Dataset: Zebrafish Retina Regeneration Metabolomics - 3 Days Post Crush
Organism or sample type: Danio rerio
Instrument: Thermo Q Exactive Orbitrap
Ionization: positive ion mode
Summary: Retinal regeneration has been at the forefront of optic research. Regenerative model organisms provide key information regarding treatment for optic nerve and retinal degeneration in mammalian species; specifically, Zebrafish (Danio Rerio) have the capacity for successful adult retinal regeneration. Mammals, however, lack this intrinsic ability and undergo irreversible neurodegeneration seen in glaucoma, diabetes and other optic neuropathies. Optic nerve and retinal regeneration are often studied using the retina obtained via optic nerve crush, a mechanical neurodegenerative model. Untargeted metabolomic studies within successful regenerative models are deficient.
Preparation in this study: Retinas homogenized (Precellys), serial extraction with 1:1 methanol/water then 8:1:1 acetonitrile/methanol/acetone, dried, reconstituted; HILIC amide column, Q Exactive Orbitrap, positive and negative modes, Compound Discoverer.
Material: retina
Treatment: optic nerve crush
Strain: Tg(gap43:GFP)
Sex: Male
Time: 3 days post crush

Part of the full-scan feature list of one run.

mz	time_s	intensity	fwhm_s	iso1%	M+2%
220.064	287	2.6e5	6	-	-
297.154	287	2.5e5	7	-	-
324.033	287	2.4e5	5	-	-
115.087	287	2.4e5	8	-	-
256.059	287	1.9e5	6	-	-
402.233	287	1.8e5	5	-	-
395.142	287	1.6e5	7	-	-
131.118	287	1.5e5	6	-	-
244.099	287	1.5e5	4	-	-
318.166	287	1.3e5	6	-	-
79.022	289	1.9e6	28	-	-
125.098	289	1.0e6	6	-	-
327.148	289	4.6e5	8	-	-
172.079	289	3.5e5	12	-	-
128.057	289	2.9e5	7	-	-
244.061	289	2.8e5	7	-	-
414.055	289	2.3e5	6	-	-
433.119	289	2.2e5	5	-	-
273.120	290	1.2e6	4	-	-
76.076	290	1.1e6	9	-	-
194.129	290	5.5e5	6	-	-
338.014	290	2.4e5	4	-	-
190.033	290	2.3e5	5	-	-
253.166	290	2.1e5	9	-	-
267.058	290	1.5e5	7	-	-
168.052	291	1.9e6	5	-	-
170.970	291	1.4e6	6	-	-
292.140	291	3.1e5	4	-	-
315.075	291	2.3e5	7	-	-
148.988	291	2.2e5	6	-	-
186.944	291	2.1e5	5	-	-
318.950	291	2.1e5	5	-	-
178.072	291	1.8e5	7	-	-
80.948	291	1.5e5	7	-	-
198.062	291	1.3e5	9	-	-
111.092	292	2.8e5	32	-	-
135.003	292	1.5e5	6	-	-
201.160	292	1.3e5	6	-	-
151.084	292	1.3e5	8	-	-
129.102	293	2.7e6	7	7	-
549.166	293	3.6e5	4	-	-
328.063	293	2.1e5	4	-	-
259.186	294	1.2e6	5	-	-
164.128	294	8.9e5	8	9	-
182.129	294	5.9e5	7	11	-
117.139	294	3.2e5	34	-	-
87.092	294	2.4e5	31	-	-
162.076	294	2.1e5	46	-	-
281.099	294	1.9e5	6	-	-
212.139	294	1.6e5	8	-	-
527.184	295	1.6e6	5	21	-
284.106	295	5.0e5	5	-	-
259.201	295	3.8e5	6	-	-
284.088	295	3.0e5	8	-	-
302.136	295	2.4e5	4	-	-
412.194	295	2.2e5	5	-	-
251.047	295	1.3e5	38	-	-
288.180	295	1.3e5	9	-	-
176.074	295	1.3e5	6	-	-
135.030	296	6.0e5	5	-	-
153.054	297	2.1e6	8	5	-
285.096	297	2.0e6	8	9	6
174.124	297	1.8e6	8	7	-
342.152	297	7.3e5	6	14	-
328.136	297	5.4e5	9	17	-
246.108	297	4.6e5	7	-	-
277.111	297	4.3e5	6	-	-
145.170	297	3.8e5	48	-	-
433.248	297	3.6e5	4	-	-
71.024	297	2.1e5	9	-	-
474.255	297	1.7e5	6	-	-
397.158	297	1.6e5	6	-	-
110.035	297	1.5e5	9	-	-
302.207	297	1.3e5	8	-	-
152.060	298	4.5e5	7	-	-
268.104	298	3.7e5	9	-	-
132.105	298	2.8e5	4	-	-
509.246	298	2.7e5	4	-	-
263.139	298	1.7e5	7	-	-
586.164	298	1.5e5	6	-	-
175.144	298	1.3e5	6	-	-
253.128	299	7.6e5	7	13	-
270.154	299	4.9e5	7	-	-
209.092	299	2.5e5	5	-	-
244.083	299	1.6e5	6	-	-
231.080	299	1.5e5	5	-	-
137.071	299	1.3e5	5	-	-
276.180	300	2.8e6	5	15	-
91.114	300	8.4e5	10	-	-
444.618	300	2.9e5	7	44	-
89.108	300	2.0e5	30	-	-
229.108	300	2.0e5	6	-	-
308.117	300	1.8e5	4	-	-
366.187	300	1.7e5	5	-	-
605.146	301	4.3e5	7	20	-
611.154	301	2.6e5	5	-	-
273.048	301	2.3e5	8	-	-
307.078	301	2.2e5	6	-	-
280.150	301	1.3e5	8	-	-
74.097	302	1.1e6	46	-	-
